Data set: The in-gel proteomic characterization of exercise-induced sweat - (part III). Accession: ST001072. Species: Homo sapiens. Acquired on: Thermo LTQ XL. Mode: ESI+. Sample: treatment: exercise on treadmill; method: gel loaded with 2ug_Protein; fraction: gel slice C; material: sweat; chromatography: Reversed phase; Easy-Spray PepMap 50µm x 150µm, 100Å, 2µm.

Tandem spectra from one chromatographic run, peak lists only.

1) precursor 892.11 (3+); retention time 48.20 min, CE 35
413.40; 4514
526.35; 3145
603.43; 3269
653.17; 6240
711.40; 3345
768.15; 3188
785.42; 4360
847.88; 4299
873.76; 5249
874.89; 2766
1026.48; 2808
1123.47; 4663
1140.62; 8657
1141.77; 3916
1200.89; 10000
1205.63; 3052
1206.58; 3577
1253.65; 4541
1265.60; 4622
1322.74; 2737
1352.99; 3984
1421.77; 5205

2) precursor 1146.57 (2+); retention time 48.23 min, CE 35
495.25; 3672
594.27; 3296
808.52; 5942
907.61; 4216
1006.64; 1619
1092.11; 1871
1107.54; 2195
1124.53; 3394
1128.30; 2180
1129.28; 3843
1250.77; 1713
1267.28; 1732
1267.93; 6387
1414.77; 4229
1501.79; 3833
1502.71; 1703
1588.89; 10000
1589.75; 3071
1698.95; 2069
1780.87; 2139
1789.96; 1694
1797.76; 3132

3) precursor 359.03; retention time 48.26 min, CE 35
268.08; 683
268.98; 1282
270.02; 1655
271.10; 566
299.17; 495
313.26; 476
317.78; 500
323.08; 524
327.10; 1208
331.14; 374
339.06; 519
340.98; 10000
341.97; 551
343.02; 427

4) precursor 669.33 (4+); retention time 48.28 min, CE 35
512.53; 4885
568.89; 5786
569.68; 1564
570.96; 2739
600.10; 1272
603.58; 2373
612.25; 2878
627.69; 1786
649.27; 1393
650.62; 2773
651.32; 5586
652.16; 2219
652.93; 2522
660.07; 1853
726.55; 2496
767.83; 1952
769.97; 10000
770.73; 3677
826.63; 5337
908.48; 1700
965.50; 1670
966.17; 1429

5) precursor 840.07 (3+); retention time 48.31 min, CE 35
413.27; 1135
574.59; 1392
764.50; 2563
785.51; 1716
796.80; 10000
810.92; 1265
811.64; 1362
867.29; 1255
898.49; 1738
1030.40; 2793
1049.39; 1467
1065.86; 2644
1140.75; 2241
1141.65; 1371
1145.78; 3301
1146.60; 1082
1148.48; 1322
1166.40; 1141
1194.06; 1685
1194.91; 3757
1253.69; 1257
1254.72; 1137

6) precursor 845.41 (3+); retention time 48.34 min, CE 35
413.30; 1816
526.37; 1776
764.39; 1449
785.46; 2786
801.36; 3596
809.92; 2698
818.66; 2477
824.42; 10000
826.70; 2349
827.62; 1447
833.92; 3105
898.51; 1737
907.99; 1407
965.73; 3044
1030.36; 3069
1065.47; 5020
1066.39; 3928
1140.62; 3362
1141.77; 1718
1145.90; 3242
1194.07; 1479
1253.72; 1360

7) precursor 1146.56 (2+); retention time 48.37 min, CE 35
495.25; 4487
594.44; 2742
808.49; 5264
907.58; 2854
908.49; 1635
1006.63; 1583
1128.43; 3245
1129.50; 2676
1131.28; 2610
1267.59; 5312
1268.60; 2800
1385.53; 1713
1414.67; 2448
1466.63; 2539
1467.80; 1880
1501.73; 3198
1588.71; 10000
1589.89; 2700
1779.70; 2090
1780.76; 1859
1788.80; 2042
1798.81; 2213

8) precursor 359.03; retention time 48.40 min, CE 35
268.06; 687
269.12; 1969
270.06; 1835
271.02; 841
286.27; 309
287.97; 317
299.13; 379
313.26; 508
314.85; 551
317.04; 358
317.96; 368
327.14; 939
330.43; 403
331.27; 561
340.27; 2340
341.05; 10000
342.04; 515
358.77; 740

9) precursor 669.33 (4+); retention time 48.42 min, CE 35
373.25; 1042
512.38; 2346
555.09; 1123
568.82; 5708
609.82; 3335
612.26; 2864
625.09; 1245
627.63; 2971
633.55; 972
638.92; 883
649.03; 1888
650.93; 5732
652.24; 1207
653.07; 2751
711.61; 903
726.66; 3264
727.34; 1163
769.99; 10000
770.65; 1792
817.88; 1685
826.64; 2271
908.28; 1604

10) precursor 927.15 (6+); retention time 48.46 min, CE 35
758.44; 3855
762.17; 2180
780.20; 4961
854.20; 2424
858.57; 4788
882.23; 4170
900.22; 3320
903.81; 6309
957.41; 2695
968.39; 3469
972.70; 2330
1008.64; 3608
1110.42; 2308
1129.44; 2751
1138.44; 6714
1144.41; 4661
1157.67; 4446
1179.47; 4543
1182.14; 3430
1196.68; 3389
1201.30; 10000
1296.83; 3662

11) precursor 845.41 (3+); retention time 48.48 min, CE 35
413.32; 1411
526.31; 1300
764.23; 1531
785.48; 1796
801.38; 2527
809.17; 1237
810.12; 2278
818.37; 1698
824.53; 10000
826.47; 1215
827.09; 1194
833.82; 2100
898.53; 1908
965.79; 2274
1030.06; 2032
1065.75; 6055
1066.68; 1970
1121.35; 1333
1140.60; 2483
1145.56; 1979
1146.40; 2427
1253.70; 1584

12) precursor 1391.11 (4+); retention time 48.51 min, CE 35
932.64; 2932
999.27; 2874
1030.02; 2917
1193.71; 3169
1201.63; 10000
1202.43; 6309
1363.04; 4890
1430.00; 3511
1437.64; 8193
1438.29; 3184
1475.52; 6001
1480.68; 3242
1555.89; 2844
1557.39; 2822
1561.75; 4348
1576.39; 4019
1580.83; 5137
1585.54; 6108
1628.06; 6943
1633.56; 7734
1635.54; 5898
1936.30; 3184

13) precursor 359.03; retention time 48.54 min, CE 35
268.07; 542
269.03; 1107
269.99; 2101
271.03; 717
298.90; 626
300.03; 418
313.08; 665
315.27; 431
327.18; 651
330.28; 479
331.14; 617
339.20; 369
340.98; 10000
342.02; 366
343.02; 548
358.83; 639

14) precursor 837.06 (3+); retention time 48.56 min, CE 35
526.31; 2032
566.42; 4080
622.94; 1997
625.63; 1313
633.33; 3618
776.43; 10000
777.41; 2593
810.91; 2859
811.80; 1757
819.23; 1874
825.49; 1360
867.71; 6528
868.60; 1544
889.58; 1655
980.29; 1627
1057.04; 1593
1131.73; 1614
1148.58; 1309
1166.48; 2463
1167.40; 1289
1247.44; 1245
1265.49; 2231

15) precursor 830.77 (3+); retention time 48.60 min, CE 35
397.32; 524
468.28; 635
510.42; 930
516.30; 885
580.67; 1199
581.48; 844
644.41; 1047
700.87; 638
728.56; 600
769.63; 1339
782.42; 1176
783.05; 655
799.53; 1149
882.16; 3406
955.87; 9736
991.28; 10000
992.27; 563
1047.86; 7559
1104.45; 5586
1153.59; 2152
1154.24; 2839
1203.56; 834

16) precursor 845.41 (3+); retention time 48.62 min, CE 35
413.29; 1272
785.40; 1848
801.42; 2932
809.93; 2483
818.43; 3369
824.62; 10000
826.75; 2246
827.67; 1290
834.27; 1261
875.69; 1566
898.53; 1252
965.45; 1112
966.17; 1653
1030.03; 1263
1030.82; 2347
1065.78; 5332
1066.64; 1265
1140.52; 2573
1145.50; 1367
1146.36; 2939
1194.57; 1658
1253.73; 1240

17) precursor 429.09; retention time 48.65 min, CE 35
318.93; 688
340.96; 10000
358.63; 817
410.50; 389
411.12; 833

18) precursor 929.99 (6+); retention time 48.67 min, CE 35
740.51; 4219
758.35; 7856
766.49; 6357
858.57; 6636
901.79; 2898
903.76; 8252
906.75; 2947
907.42; 4192
960.56; 10000
972.90; 2642
998.82; 2649
1037.67; 4646
1085.44; 3306
1089.91; 2930
1099.72; 2673
1110.77; 3213
1133.65; 2712
1138.65; 3467
1145.05; 3308
1179.16; 3379
1183.29; 2649
1205.60; 3052

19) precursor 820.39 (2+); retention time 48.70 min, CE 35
409.43; 2461
538.28; 5459
701.43; 8604
702.40; 3096
706.90; 1821
713.39; 10000
714.07; 6226
788.79; 2693
802.50; 2820
803.27; 4385
939.41; 5688
940.36; 1982
961.52; 2294
1102.37; 4919
1108.70; 2190
1165.63; 9395
1166.65; 6226
1231.50; 2883
1278.58; 2749
1394.54; 3933
1465.59; 2349
1466.49; 1649

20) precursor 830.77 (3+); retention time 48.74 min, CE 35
397.16; 584
436.47; 614
510.27; 667
581.35; 1102
635.77; 1077
644.48; 1465
701.14; 559
728.34; 694
769.66; 1146
782.55; 941
799.49; 1129
882.19; 2556
955.22; 999
955.83; 7700
990.68; 660
991.34; 10000
1047.85; 6592
1104.05; 3240
1104.71; 2588
1153.68; 1731
1154.38; 1984
1203.62; 1122

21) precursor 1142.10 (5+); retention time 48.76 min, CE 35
657.16; 2103
866.49; 4333
869.40; 1877
970.77; 1973
977.70; 2429
995.64; 8188
996.61; 6235
1035.23; 2249
1051.73; 1963
1085.47; 3152
1107.09; 2710
1123.97; 6260
1124.75; 10000
1125.72; 5791
1258.37; 2922
1263.41; 3247
1281.92; 2076
1416.98; 2053
1465.51; 4092
1468.95; 2075
1587.44; 2651
1684.21; 3481

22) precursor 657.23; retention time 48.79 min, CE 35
204.05; 4441
274.11; 1895
292.09; 1403
366.11; 10000
525.28; 427
531.17; 386
542.45; 602
543.16; 814
563.01; 383
597.07; 617
598.01; 1970
611.19; 1056
613.17; 459
620.93; 701
626.95; 537
636.74; 540
637.72; 491
638.80; 3279
639.63; 1356
642.17; 563
647.69; 547
656.89; 374

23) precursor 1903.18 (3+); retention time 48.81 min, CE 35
695.17; 2554
1013.84; 1736
1277.43; 2126
1365.84; 2299
1373.25; 10000
1425.44; 2217
1674.30; 1288
1781.12; 2644

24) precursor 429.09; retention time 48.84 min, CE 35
318.88; 728
341.07; 10000
358.08; 469
358.81; 526
410.33; 443
411.12; 691

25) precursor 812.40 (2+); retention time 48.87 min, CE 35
246.19; 611
362.13; 778
409.21; 3621
475.22; 837
532.25; 1072
538.35; 5254
645.33; 592
663.38; 2384
701.49; 10000
705.41; 3857
792.46; 748
794.34; 673
895.24; 627
923.34; 7598
961.63; 5146
1086.42; 4919
1092.50; 2338
1149.60; 8311
1215.52; 4092
1262.81; 1747
1378.62; 3354
1449.60; 2874

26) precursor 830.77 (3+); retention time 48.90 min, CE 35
397.16; 507
510.31; 790
516.42; 920
581.29; 1236
635.65; 690
636.47; 449
644.61; 1173
701.25; 618
728.38; 605
769.59; 793
782.60; 1155
799.50; 982
813.20; 515
881.96; 2156
882.67; 956
955.75; 7476
991.29; 10000
1047.82; 7573
1090.65; 532
1104.40; 5610
1154.00; 3457
1203.48; 709

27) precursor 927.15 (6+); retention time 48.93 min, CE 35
658.00; 3386
758.49; 5625
762.32; 3376
779.96; 5200
854.29; 2957
858.41; 4590
900.21; 4873
903.89; 8384
908.99; 3044
957.41; 4502
968.24; 4326
972.77; 2930
1001.04; 3252
1008.58; 2744
1034.05; 2773
1129.58; 6484
1138.14; 5952
1144.33; 7070
1157.79; 5137
1196.93; 4697
1201.36; 10000
1296.80; 4241

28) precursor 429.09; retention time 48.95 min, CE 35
318.98; 556
341.06; 10000
357.76; 350
358.74; 955
410.46; 396
411.14; 686

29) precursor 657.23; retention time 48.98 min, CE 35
204.02; 2903
292.03; 1323
366.11; 10000
514.04; 878
543.28; 1610
563.05; 1415
575.30; 936
593.19; 962
597.91; 2467
599.06; 1095
611.17; 1534
612.69; 2445
620.79; 1826
621.62; 1143
625.69; 1870
636.51; 1841
637.38; 1210
638.74; 6973
639.35; 1870
640.17; 1409
644.38; 945
647.65; 1531

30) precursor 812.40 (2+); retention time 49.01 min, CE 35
362.11; 1063
409.35; 3918
475.19; 1521
532.17; 681
538.36; 6602
663.33; 2781
679.39; 663
701.39; 10000
705.43; 2605
791.76; 676
793.48; 847
794.42; 869
923.47; 7510
961.56; 6855
1086.53; 4934
1092.71; 2421
1149.61; 9814
1215.54; 5474
1262.82; 1118
1378.02; 898
1378.72; 2316
1449.49; 3472

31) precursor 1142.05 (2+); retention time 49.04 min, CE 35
594.45; 1827
687.20; 1445
704.39; 5029
866.56; 1932
897.36; 1752
978.52; 1868
995.63; 3823
1013.50; 2128
1014.63; 1433
1084.99; 1721
1106.71; 1521
1123.70; 3296
1124.64; 9165
1125.57; 2024
1240.89; 1848
1258.63; 2629
1402.59; 1938
1475.56; 1860
1579.67; 10000
1689.65; 2783
1692.67; 1987
1788.61; 5469

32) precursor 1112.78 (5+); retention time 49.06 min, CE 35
932.63; 4917
959.25; 6836
1045.86; 6050
1053.45; 5630
1083.01; 3652
1091.99; 3579
1171.21; 4705
1172.03; 6475
1192.67; 4326
1196.33; 6123
1201.53; 9834
1221.17; 4685
1224.75; 8262
1225.58; 10000
1253.53; 6279
1258.67; 3538
1267.03; 3611
1282.11; 8799
1334.60; 5776
1338.27; 3230
1343.63; 6987
1437.92; 8213

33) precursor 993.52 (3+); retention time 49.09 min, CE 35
712.49; 4209
813.58; 3232
857.32; 2271
899.17; 3162
907.38; 2605
929.95; 2974
940.39; 2512
948.00; 2539
962.08; 2390
969.89; 5059
971.06; 2195
975.35; 10000
976.35; 2703
984.19; 3081
1027.15; 3311
1067.87; 4297
1083.58; 3718
1123.22; 3191
1134.12; 7109
1163.78; 6079
1165.20; 3513
1188.60; 3569

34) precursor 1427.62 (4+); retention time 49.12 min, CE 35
551.77; 2827
701.09; 4321
943.45; 3049
970.61; 4902
1003.10; 2981
1080.46; 3237
1179.04; 2966
1226.87; 6406
1341.81; 2803
1354.65; 3262
1362.55; 6177
1363.77; 3083
1365.92; 7632
1379.06; 6167
1381.68; 10000
1391.96; 3538
1409.62; 4829
1410.84; 2820
1504.91; 4739
1566.22; 7026
1808.34; 5859
1957.19; 3264

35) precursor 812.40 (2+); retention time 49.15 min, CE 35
362.17; 949
409.24; 3850
475.03; 1315
532.30; 1115
538.39; 5972
645.35; 988
663.41; 3748
700.82; 769
701.49; 10000
705.40; 3640
793.61; 1670
794.48; 947
905.29; 1179
923.40; 8003
961.58; 7817
1086.49; 5127
1092.72; 2450
1149.61; 9409
1215.59; 5557
1262.71; 2153
1378.53; 3770
1449.59; 2866

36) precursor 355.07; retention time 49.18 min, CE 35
266.97; 10000
284.90; 1499
337.05; 416
339.14; 349

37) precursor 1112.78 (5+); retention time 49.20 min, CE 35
951.31; 2299
958.78; 2489
1049.79; 2244
1052.99; 3879
1053.87; 4172
1065.25; 2167
1167.39; 2190
1171.21; 2556
1196.44; 6235
1201.72; 6519
1220.51; 6055
1225.07; 9790
1245.00; 2495
1251.05; 3550
1253.25; 10000
1259.11; 2871
1281.38; 4546
1334.92; 2333
1337.99; 2350
1343.50; 3228
1437.69; 3203
1438.72; 2727

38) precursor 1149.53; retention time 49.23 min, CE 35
392.23; 861
409.17; 1111
479.18; 823
508.92; 755
573.41; 1011
581.18; 1218
591.62; 1150
662.41; 983
683.65; 961
701.54; 1802
814.69; 1215
904.34; 1025
930.28; 1281
1101.43; 862
1106.32; 1006
1113.31; 1318
1114.50; 1847
1118.71; 1821
1121.86; 1204
1130.57; 2025
1131.55; 4377
1132.52; 10000

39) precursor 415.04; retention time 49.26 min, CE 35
327.01; 10000
344.32; 637
344.99; 515
387.24; 397
396.22; 1506
397.12; 1489
399.19; 597

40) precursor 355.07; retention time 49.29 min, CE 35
266.99; 10000
284.98; 1443
337.02; 432
339.10; 432

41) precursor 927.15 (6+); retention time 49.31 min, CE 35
758.51; 3694
762.39; 2089
780.16; 3472
854.36; 2346
858.64; 3682
900.47; 4397
903.86; 4004
909.50; 2328
911.35; 2632
957.48; 2180
963.96; 2084
968.51; 6060
1008.83; 2656
1110.85; 3960
1138.55; 3967
1144.49; 4768
1157.99; 4309
1179.67; 4495
1182.11; 2942
1197.02; 3665
1201.50; 10000
1297.19; 2072

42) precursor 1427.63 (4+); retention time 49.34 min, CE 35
688.84; 1064
897.79; 807
936.75; 2017
953.64; 759
967.00; 1362
1169.13; 1622
1227.00; 2224
1301.09; 1370
1345.82; 1440
1355.01; 6387
1364.33; 2112
1366.81; 1674
1408.79; 2646
1409.59; 2140
1443.48; 1218
1538.50; 2012
1582.23; 1855
1587.37; 4036
1601.97; 1118
1684.21; 10000
1695.97; 5415
1732.80; 905

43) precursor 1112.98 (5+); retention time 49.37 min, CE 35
932.57; 2798
951.43; 3340
958.59; 3569
959.23; 4272
1045.60; 2225
1053.25; 7266
1171.84; 3865
1196.05; 3860
1196.87; 4590
1201.53; 5317
1202.25; 2976
1220.69; 2227
1225.35; 10000
1253.13; 5112
1258.02; 3010
1259.19; 4209
1282.26; 2925
1332.46; 3708
1334.82; 3896
1343.41; 3933
1437.52; 2286
1438.64; 3340

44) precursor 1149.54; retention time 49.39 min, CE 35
409.24; 3931
591.14; 1324
684.23; 1298
695.55; 1318
715.56; 1283
741.21; 1257
767.50; 1387
883.17; 1307
975.38; 1310
1034.14; 1240
1046.32; 1448
1052.72; 1589
1106.78; 1525
1113.29; 1256
1114.50; 2908
1117.17; 1389
1118.69; 2023
1119.52; 3198
1130.65; 3311
1131.68; 10000
1132.68; 8506
1134.75; 1425

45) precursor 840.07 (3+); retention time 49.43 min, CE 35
413.36; 1261
526.34; 1279
764.27; 1967
785.48; 2063
796.83; 10000
811.59; 1117
826.28; 1085
867.53; 1583
898.50; 1854
966.34; 1072
1030.11; 1450
1030.90; 1157
1049.44; 1541
1065.89; 2485
1140.59; 2859
1141.64; 1238
1145.57; 1733
1146.35; 3040
1166.35; 1425
1194.21; 2321
1194.93; 2769
1253.71; 1489

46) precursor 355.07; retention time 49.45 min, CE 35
266.99; 10000
284.88; 1547
336.99; 399
338.96; 400

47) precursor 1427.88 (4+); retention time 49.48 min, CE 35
519.00; 1320
643.92; 1565
761.43; 1516
773.56; 1083
967.38; 2019
1126.77; 2102
1182.93; 1167
1281.64; 10000
1313.16; 3049
1323.74; 1544
1347.94; 1643
1351.56; 3381
1362.35; 3047
1381.78; 4314
1382.74; 2074
1383.37; 1897
1391.63; 1935
1399.70; 2109
1475.71; 1766
1585.01; 1556
1773.77; 7441
1958.84; 5903

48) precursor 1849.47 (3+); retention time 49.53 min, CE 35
1688.82; 10000
1812.93; 5513

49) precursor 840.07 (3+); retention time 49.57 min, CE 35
526.30; 1079
633.25; 1050
764.37; 2786
785.43; 2225
791.05; 1192
796.78; 10000
811.33; 1512
867.64; 1398
898.57; 1730
908.37; 1158
965.72; 1305
1029.92; 1512
1030.71; 1885
1065.84; 2925
1066.85; 1018
1140.65; 2085
1145.93; 3000
1146.69; 1063
1166.34; 1003
1194.17; 1362
1194.91; 2666
1253.84; 1337

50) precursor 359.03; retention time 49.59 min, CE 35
177.11; 361
265.01; 546
267.99; 609
269.02; 1893
270.05; 1537
271.01; 1103
286.75; 715
299.24; 479
313.15; 426
314.23; 416
315.06; 630
323.06; 681
327.15; 1153
329.48; 317
330.49; 482
331.27; 574
339.16; 511
340.44; 3577
341.05; 10000
342.01; 762
342.98; 505
358.86; 489

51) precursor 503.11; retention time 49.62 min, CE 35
220.96; 806
265.03; 389
281.16; 10000
298.71; 1197
341.10; 1471
415.04; 2455
442.95; 612
443.94; 522
456.34; 497
457.20; 367
459.00; 423
466.88; 476
484.47; 1360
485.21; 1970

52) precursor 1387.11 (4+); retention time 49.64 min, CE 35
1181.77; 1466
1193.45; 3979
1279.20; 3247
1314.23; 2881
1330.59; 1163
1333.32; 1206
1334.31; 1126
1349.39; 1115
1356.54; 4680
1360.15; 1914
1366.44; 1879
1370.57; 1201
1476.40; 1136
1479.39; 4502
1492.09; 2715
1533.71; 2510
1576.01; 4570
1600.96; 2288
1630.41; 10000
1655.22; 1279
1710.09; 3435
1949.35; 1357

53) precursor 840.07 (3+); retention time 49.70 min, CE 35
633.16; 1060
758.54; 1398
764.57; 2705
785.45; 2379
790.97; 1042
796.80; 10000
811.18; 1676
822.22; 1128
868.28; 896
898.52; 1366
965.75; 1616
1030.30; 2452
1049.41; 1262
1065.92; 2091
1066.70; 921
1140.64; 2549
1141.76; 958
1146.10; 2705
1146.75; 1133
1166.27; 873
1194.17; 2391
1194.95; 3176

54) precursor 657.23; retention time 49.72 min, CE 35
186.05; 372
204.06; 4070
274.05; 916
292.07; 686
366.14; 10000
542.84; 360
561.16; 306
597.92; 775
611.20; 445
613.36; 447
620.90; 820
627.32; 636
637.28; 343
638.54; 1348
639.22; 2010

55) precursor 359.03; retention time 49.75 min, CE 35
264.97; 369
268.05; 713
269.01; 1522
269.99; 1884
271.13; 851
286.95; 427
288.07; 720
299.11; 351
303.28; 787
314.92; 746
317.90; 740
323.14; 318
327.09; 1014
331.08; 473
340.25; 1976
341.01; 10000
341.94; 404
343.02; 455
344.25; 334
358.74; 833

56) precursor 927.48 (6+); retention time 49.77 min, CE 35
714.59; 1686
758.49; 2896
780.09; 2590
780.77; 1683
858.64; 3357
875.76; 2006
882.14; 2173
903.89; 4055
909.25; 1765
957.77; 2015
968.50; 2305
973.08; 4153
997.00; 1882
1009.02; 3086
1129.55; 2908
1138.64; 4443
1144.38; 2087
1158.36; 1802
1182.36; 1707
1196.89; 4595
1201.52; 10000
1296.80; 2976

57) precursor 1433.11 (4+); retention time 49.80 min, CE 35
1007.26; 2002
1200.35; 1103
1247.23; 1829
1253.07; 1455
1287.78; 10000
1289.63; 1375
1293.53; 905
1360.74; 7651
1403.59; 1700
1415.08; 1088
1416.08; 828
1480.25; 769
1527.24; 868
1540.95; 2554
1582.56; 887
1595.17; 6338
1596.87; 1030
1686.19; 833
1704.60; 1130
1716.55; 1564
1772.17; 890
1847.45; 1488

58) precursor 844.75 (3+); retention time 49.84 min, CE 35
785.48; 2191
796.84; 2273
801.55; 3936
802.41; 1877
809.25; 2097
810.13; 6006
815.08; 2372
818.76; 2393
824.33; 10000
825.19; 1979
826.37; 2010
827.14; 4060
833.37; 1736
898.45; 2991
899.66; 1920
965.77; 4910
1030.16; 4592
1065.94; 6729
1066.77; 2466
1140.76; 2712
1145.95; 5420
1201.42; 2751

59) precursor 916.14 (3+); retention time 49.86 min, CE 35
416.31; 812
544.36; 1237
801.97; 1057
838.58; 671
852.00; 945
856.68; 760
880.21; 2017
881.57; 1197
893.60; 1458
895.92; 690
898.34; 1932
899.24; 1266
901.21; 754
901.96; 1151
992.77; 1032
1052.32; 978
1098.83; 955
1102.23; 1247
1120.73; 933
1191.60; 818
1230.35; 2009
1286.82; 10000

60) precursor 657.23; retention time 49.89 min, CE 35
204.10; 3301
274.08; 1847
291.99; 967
366.22; 10000
429.22; 512
520.38; 685
542.54; 451
569.50; 493
589.13; 721
596.43; 547
597.90; 3188
611.18; 684
612.44; 569
613.54; 1153
620.09; 676
621.07; 1104
627.03; 630
636.04; 922
636.92; 638
638.41; 1608
639.11; 5591
647.74; 1173

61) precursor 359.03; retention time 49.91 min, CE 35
268.16; 795
269.03; 1691
270.13; 2266
271.11; 1121
277.26; 316
287.06; 705
299.08; 503
299.89; 434
302.90; 351
313.10; 473
314.93; 466
317.12; 372
318.03; 563
323.25; 353
326.84; 995
331.10; 812
338.90; 372
340.55; 2742
341.16; 10000
342.15; 482
343.04; 575
358.88; 1015

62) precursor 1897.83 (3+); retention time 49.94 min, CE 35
1527.85; 2612
1600.65; 8438
1620.47; 6792
1667.39; 4478
1703.70; 5171
1710.56; 6367
1938.21; 10000

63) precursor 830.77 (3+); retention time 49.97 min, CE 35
510.26; 1007
516.42; 765
581.39; 983
644.54; 1589
701.26; 598
769.62; 1168
782.53; 791
799.41; 966
812.82; 861
882.30; 2131
883.12; 655
955.77; 7979
956.61; 1613
991.37; 10000
992.15; 1720
1047.82; 5869
1048.68; 1578
1104.05; 1897
1104.81; 4092
1153.97; 3201
1154.71; 953
1203.54; 746
